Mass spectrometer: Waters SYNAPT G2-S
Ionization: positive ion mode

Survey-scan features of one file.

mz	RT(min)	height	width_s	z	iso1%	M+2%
420.238	13.96	4.9e2	6	-	-	-
436.240	13.96	4.7e2	12	-	-	-
407.257	13.96	3.4e2	2	-	-	-
435.261	13.99	4.7e2	5	-	-	-
325.213	13.99	3.4e2	4	-	-	-
491.265	13.99	3.4e2	9	-	-	-
501.275	13.99	4.3e2	7	-	-	-
534.289	13.99	3.6e2	12	-	-	-
651.298	13.99	3.4e2	5	-	-	-
518.300	14.00	5.3e2	4	-	-	-
436.250	14.00	4.3e2	3	-	-	-
543.322	14.00	4.0e2	3	-	-	-
416.225	14.00	3.8e2	5	-	-	-
359.167	14.02	4.7e2	3	-	-	-
270.221	14.03	3.4e2	2	-	-	-
298.109	14.03	5.7e2	7	-	-	-
461.233	14.03	5.5e2	5	-	-	-
488.281	14.03	3.7e2	9	-	-	-
486.289	14.03	3.5e2	6	-	-	-
238.137	14.03	5.0e2	1	-	-	-
163.062	14.03	4.2e2	4	-	-	-
413.314	14.04	5.2e2	7	-	-	-
519.275	14.04	4.4e2	12	1	34	-
388.198	14.04	4.1e2	8	-	-	-
504.292	14.06	4.7e2	5	-	-	-
396.247	14.06	4.5e2	4	-	-	-
425.214	14.06	6.1e2	9	1	17	-
318.200	14.06	4.4e2	3	-	-	-
551.283	14.06	4.2e2	3	-	-	-
589.377	14.06	4.1e2	3	-	-	-
536.305	14.06	3.8e2	4	-	-	-
461.236	14.07	4.7e2	4	-	-	-
407.258	14.07	3.8e2	3	-	-	-
619.376	14.08	5.9e2	5	-	-	-
255.166	14.08	3.9e2	10	-	-	-
665.319	14.09	5.6e2	2	-	-	-
649.383	14.09	5.4e2	10	-	-	-
465.242	14.09	5.3e2	2	-	-	-
564.317	14.09	5.0e2	10	-	-	-
261.164	14.09	3.9e2	3	-	-	-
634.397	14.09	3.5e2	2	-	-	-
465.264	14.09	3.5e2	5	-	-	-
336.230	14.09	5.2e2	2	-	-	-
573.332	14.09	4.0e2	6	-	-	-
431.223	14.10	6.1e2	5	1	35	-
540.247	14.10	5.9e2	3	-	-	-
339.234	14.10	3.6e2	1	-	-	-
323.200	14.10	3.5e2	3	-	-	-
481.242	14.10	3.4e2	4	-	-	-
500.297	14.11	4.1e2	7	-	-	-
650.380	14.11	4.6e2	1	-	-	-
425.218	14.11	4.5e2	2	-	-	-
449.229	14.11	3.7e2	1	-	-	-
258.118	14.11	3.6e2	3	-	-	-
565.330	14.11	4.7e2	5	-	-	-
298.105	14.11	4.2e2	3	1	33	-
295.195	14.11	3.9e2	6	-	-	-
557.305	14.11	3.5e2	6	-	-	-
359.163	14.12	6.4e2	14	-	-	-
407.261	14.12	4.1e2	3	-	-	-
551.275	14.12	3.6e2	1	-	-	-
294.671	14.12	6.1e2	5	-	-	-
461.232	14.14	5.8e2	15	1	46	-
395.262	14.14	5.0e2	7	-	-	-
332.228	14.14	4.2e2	3	2	46	-
604.355	14.14	3.8e2	2	-	-	-
503.275	14.14	3.7e2	2	-	-	-
535.317	14.14	3.6e2	4	-	-	-
416.221	14.14	3.6e2	14	-	-	-
521.332	14.14	4.3e2	1	-	-	-
546.313	14.14	4.2e2	1	-	-	-
431.220	14.14	6.3e2	6	1	47	-
509.325	14.14	4.2e2	2	-	-	-
310.693	14.14	3.8e2	2	-	-	-
258.114	14.15	5.3e2	2	-	-	-
444.254	14.15	4.7e2	4	-	-	-
533.291	14.15	4.8e2	15	-	-	-
520.321	14.16	6.9e2	6	-	-	-
621.314	14.16	3.9e2	6	-	-	-
623.302	14.16	3.6e2	5	-	-	-
557.297	14.16	5.0e2	2	-	-	-
168.619	14.17	6.6e2	5	-	-	-
493.259	14.17	4.3e2	5	-	-	-
238.137	14.17	3.9e2	10	-	-	-
619.371	14.18	4.4e2	12	-	-	-
325.699	14.18	3.8e2	9	-	-	-
491.262	14.18	4.6e2	4	-	-	-
310.693	14.18	4.6e2	4	-	-	-
509.320	14.18	4.1e2	6	-	-	-
111.092	14.22	3.5e2	5	-	-	-
448.246	14.24	6.0e2	4	-	-	-
341.154	14.24	4.4e2	3	-	-	-
370.288	14.26	3.5e2	4	-	-	-
465.264	14.26	4.7e2	2	-	-	-
431.231	14.26	4.1e2	2	-	-	-
515.292	14.26	3.8e2	4	-	-	-
316.706	14.26	3.5e2	3	-	-	-
651.296	14.26	3.5e2	22	-	-	-
488.278	14.27	3.6e2	10	-	-	-
461.228	14.29	4.8e2	3	-	-	-
